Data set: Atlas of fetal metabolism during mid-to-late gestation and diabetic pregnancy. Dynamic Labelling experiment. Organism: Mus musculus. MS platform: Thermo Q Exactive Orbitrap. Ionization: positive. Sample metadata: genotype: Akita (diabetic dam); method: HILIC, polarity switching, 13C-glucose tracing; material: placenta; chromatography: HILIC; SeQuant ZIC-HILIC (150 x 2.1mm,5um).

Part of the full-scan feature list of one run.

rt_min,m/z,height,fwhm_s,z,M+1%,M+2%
1.44,446.844,9.2e3,27,-,-,-
1.44,402.014,3.1e3,17,-,-,-
1.44,372.877,2.2e3,13,-,-,-
1.44,194.079,2.0e3,24,-,-,-
1.49,90.092,4.2e4,26,-,-,-
1.55,144.982,4.4e4,81,-,-,-
1.55,191.164,6.4e3,92,-,-,-
1.60,193.094,6.1e4,10,-,-,-
1.60,212.086,2.2e4,13,-,-,-
1.60,261.120,1.9e4,23,-,-,-
1.75,127.112,7.4e4,18,-,-,-
1.80,192.138,8.5e4,18,-,-,-
1.85,754.535,7.8e4,24,-,-,-
1.90,217.106,8.1e4,168,-,-,-
1.90,796.580,6.9e4,24,-,-,-
1.90,90.066,6.4e4,21,-,-,-
1.95,146.117,5.2e4,9,-,-,-
1.95,130.159,5.1e4,110,-,-,-
1.95,707.538,4.9e4,9,-,-,-
1.99,135.101,7.4e4,26,-,-,-
1.99,276.195,7.0e4,149,-,-,-
1.99,186.112,5.7e4,12,-,-,-
1.99,122.096,5.5e4,13,-,-,-
1.99,383.216,5.2e4,19,-,-,-
1.99,85.028,4.5e4,12,-,-,-
1.99,193.133,3.7e4,22,-,-,-
2.05,167.106,8.7e4,16,-,-,-
2.05,156.102,8.4e4,13,-,-,-
2.05,116.071,6.5e4,10,-,-,-
2.05,102.092,4.3e4,120,-,-,-
2.05,149.096,4.0e4,16,-,-,-
2.05,185.128,3.1e4,13,-,-,-
2.10,172.116,7.6e4,32,-,-,-
2.10,190.107,7.4e4,26,-,-,-
2.10,124.112,7.0e4,10,-,-,-
2.10,138.127,6.9e4,19,-,-,-
2.10,176.037,6.8e4,13,-,-,-
2.10,288.216,6.6e4,10,-,-,-
2.10,160.133,6.6e4,10,-,-,-
2.10,192.068,6.5e4,10,-,-,-
